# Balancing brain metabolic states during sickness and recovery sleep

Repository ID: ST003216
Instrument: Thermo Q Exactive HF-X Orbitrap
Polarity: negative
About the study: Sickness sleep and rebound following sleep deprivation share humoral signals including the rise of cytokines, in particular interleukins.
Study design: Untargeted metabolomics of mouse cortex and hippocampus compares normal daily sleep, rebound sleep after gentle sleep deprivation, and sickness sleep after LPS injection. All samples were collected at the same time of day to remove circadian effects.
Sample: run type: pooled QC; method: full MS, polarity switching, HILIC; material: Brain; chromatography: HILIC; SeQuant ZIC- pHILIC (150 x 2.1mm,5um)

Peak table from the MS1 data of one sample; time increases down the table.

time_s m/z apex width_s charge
604 610.8001 1.1e6 11 -
604 194.9516 1.1e6 11 -
604 194.9694 6.3e5 8 -
604 370.9102 6.3e5 15 -
604 141.0192 6.0e5 10 -
604 99.0086 4.8e5 12 -
604 202.9323 4.7e5 10 -
604 298.8582 4.7e5 11 -
604 159.0298 4.1e5 9 -
604 176.9404 3.8e5 11 -
604 397.8897 3.2e5 10 -
604 176.9395 3.0e5 11 -
605 115.0763 4.6e6 7 -
605 93.0346 3.4e6 4 -
605 89.0244 1.6e6 9 -
605 398.8859 1.1e6 10 -
605 102.0559 8.3e5 19 -
605 394.8557 6.7e5 27 -
605 285.0187 4.7e5 9 -
605 496.8632 3.0e5 9 -
607 194.9493 1.6e6 4 -
607 314.9053 1.0e6 24 -
607 194.9530 6.0e5 11 -
607 179.0382 4.1e5 8 -
608 216.9283 1.7e6 12 -
608 272.9335 1.6e6 32 -
608 133.0259 1.3e6 8 -
608 308.0574 7.4e5 28 -
608 412.8821 7.2e5 15 -
608 266.9676 3.5e5 8 -
609 121.0294 4.5e6 23 -
609 219.1753 3.0e6 27 -
609 334.8795 2.6e6 10 1
609 129.0920 2.6e6 21 -
609 236.9026 9.7e5 28 -
609 321.0631 3.6e5 8 -
609 72.9930 3.5e5 6 -
610 93.0345 4.0e6 16 -
610 356.9992 2.4e6 8 1
610 112.0515 1.7e6 8 -
610 71.0138 9.2e5 6 -
610 447.8177 4.3e5 10 -
610 454.9760 3.9e5 8 -
610 231.0984 3.5e5 7 -
610 478.9217 3.2e5 6 -
611 275.0216 3.8e6 7 1
611 230.9910 2.2e6 10 1
611 238.9768 1.9e6 8 -
611 274.0251 1.2e6 7 -
611 560.1405 9.8e5 10 1
611 290.9813 4.5e5 6 -
611 261.0378 4.1e5 8 -
611 237.9804 4.0e5 7 -
611 434.9861 3.4e5 7 -
612 89.0243 3.8e6 7 1
612 84.0090 1.8e6 21 1
612 308.9918 3.7e5 8 -
613 133.4619 2.9e5 11 -
614 138.0195 3.7e6 16 -
614 143.1076 3.2e6 9 -
614 133.0118 2.2e6 6 -
614 231.1348 7.3e5 9 -
614 135.0450 3.2e5 29 -
616 133.0011 1.5e6 8 -
616 133.0103 6.8e5 6 -
616 266.0880 4.0e5 9 -
617 221.0600 1.3e6 10 1
618 101.0607 4.3e6 6 -
618 319.0369 2.9e5 8 -
619 135.0297 4.8e6 5 -
619 207.0145 1.2e6 6 -
619 189.0516 5.2e5 8 -
620 289.0329 3.0e6 9 1
620 216.9283 1.2e6 11 -
620 387.0099 4.5e5 9 -
621 254.9132 2.4e6 18 -
621 168.9907 9.6e5 8 -
621 102.0559 7.3e5 9 -
622 219.1753 2.9e6 9 -
622 319.0433 2.2e6 9 1
622 112.0515 1.6e6 10 -
622 174.9470 1.5e6 10 -
622 205.0352 1.0e6 9 1
622 535.0373 4.7e5 10 -
622 314.8801 4.4e5 25 -
625 73.0294 2.0e6 8 -
626 196.8947 3.3e6 9 -
626 115.0399 9.3e5 19 -
627 121.0294 4.5e6 18 -
627 143.1076 3.3e6 22 -
627 219.1753 2.9e6 18 -
627 174.9470 1.4e6 19 -
627 282.0201 1.1e6 9 2
627 102.0559 8.0e5 11 -
627 96.9601 5.4e5 29 -
627 152.9862 4.8e5 10 -
627 265.1477 4.2e5 32 -
628 93.0345 4.2e6 23 -
628 73.0294 2.1e6 16 -
629 174.0407 3.1e6 9 -
629 134.0471 1.7e6 108 1
629 241.0118 7.4e5 8 -
629 289.1152 6.1e5 7 -
630 180.5216 1.2e6 5 -
630 117.0192 6.3e5 33 -
631 166.9936 1.5e6 126 1
631 527.9578 6.9e5 9 1
631 152.0352 6.0e5 139 -
631 527.9702 3.4e5 9 -
631 252.4905 3.4e5 8 -
633 138.0195 3.7e6 22 -
633 429.0874 2.8e6 9 1
633 129.0920 2.5e6 26 -
633 426.0221 8.3e5 9 1
633 425.0807 5.5e5 9 1
633 263.4751 4.7e5 9 2
634 115.0763 4.9e6 25 -
634 101.0607 4.4e6 51 -
634 180.5216 1.6e6 6 -
634 460.0276 1.0e6 9 1
634 538.0147 8.8e5 10 1
634 725.1096 5.2e5 7 1
634 363.0478 3.5e5 9 -
634 482.0096 3.5e5 9 -
635 124.0072 1.3e6 5 -
635 536.0688 5.6e5 8 1
635 384.0326 3.9e5 9 -
635 147.0298 3.7e5 29 -
636 196.8948 2.9e6 12 -
636 84.0090 1.7e6 26 -
636 80.9746 8.2e5 9 -
637 91.0221 4.8e6 7 -
639 241.0594 1.2e6 10 1
639 314.8897 8.4e5 28 -
639 274.8722 6.2e5 23 -
639 294.9153 3.2e5 14 -
640 356.9993 2.3e6 8 1
640 116.9284 2.3e6 22 -
640 275.0885 2.2e6 7 1
640 194.9057 1.9e6 17 -
640 336.9997 6.6e5 8 -
640 416.9660 6.3e5 7 -
640 378.9811 4.5e5 8 -
640 195.9057 2.9e5 15 -
642 519.0521 1.9e6 7 1
642 358.9476 8.1e5 8 1
642 80.9746 7.6e5 8 -
643 184.9855 1.1e6 3 -
643 281.0043 3.0e5 6 -
644 147.0298 4.4e5 8 -
644 202.9879 4.4e5 6 -
645 121.0294 4.3e6 5 -
645 401.0600 3.4e6 5 1
645 434.9862 2.8e6 9 -
645 129.0920 2.6e6 45 -
645 165.0404 2.5e6 9 -
645 209.0302 2.2e6 10 -
645 563.1133 1.9e6 5 1
645 234.9233 1.4e6 12 -
645 96.0090 6.9e5 5 -
645 403.0083 6.8e5 3 -
645 252.9339 3.2e5 16 -
646 143.1076 3.4e6 36 -
646 726.7950 2.1e6 3 -
646 112.0515 1.8e6 18 -
646 489.0762 1.1e6 4 -
646 102.0559 8.3e5 8 -
646 374.8660 7.2e5 22 -
646 372.9023 5.9e5 4 -
646 402.0105 5.3e5 7 -
647 184.9855 3.4e6 8 -
647 130.0326 8.9e5 7 -
647 135.9449 5.2e5 17 -
649 536.9137 1.3e6 3 -
651 548.8541 3.6e6 10 -
651 350.9098 3.2e6 14 -
651 216.9340 1.4e6 18 -
651 406.8404 8.5e5 14 -
651 724.8184 8.3e5 13 -
651 350.9581 6.9e5 13 -
651 249.8847 6.3e5 21 -
651 131.0348 3.7e5 6 -
652 156.9619 4.4e6 16 -
652 156.9304 4.2e6 16 -
652 185.9413 3.8e6 9 -
652 173.9489 3.4e6 12 3
652 156.9604 2.1e6 9 -
652 86.9806 1.3e6 12 -
652 175.6325 1.3e6 18 -
652 196.9148 1.0e6 9 -
652 80.9632 9.9e5 10 -
652 131.7240 6.7e5 16 -
652 791.8324 5.0e5 9 -
652 76.9791 3.8e5 17 -
652 105.0192 3.5e5 9 -
653 87.7311 4.7e6 14 -
653 87.9767 4.6e6 11 -
653 95.9799 4.4e6 13 -
653 106.9646 4.1e6 10 -
653 87.7320 3.9e6 13 -
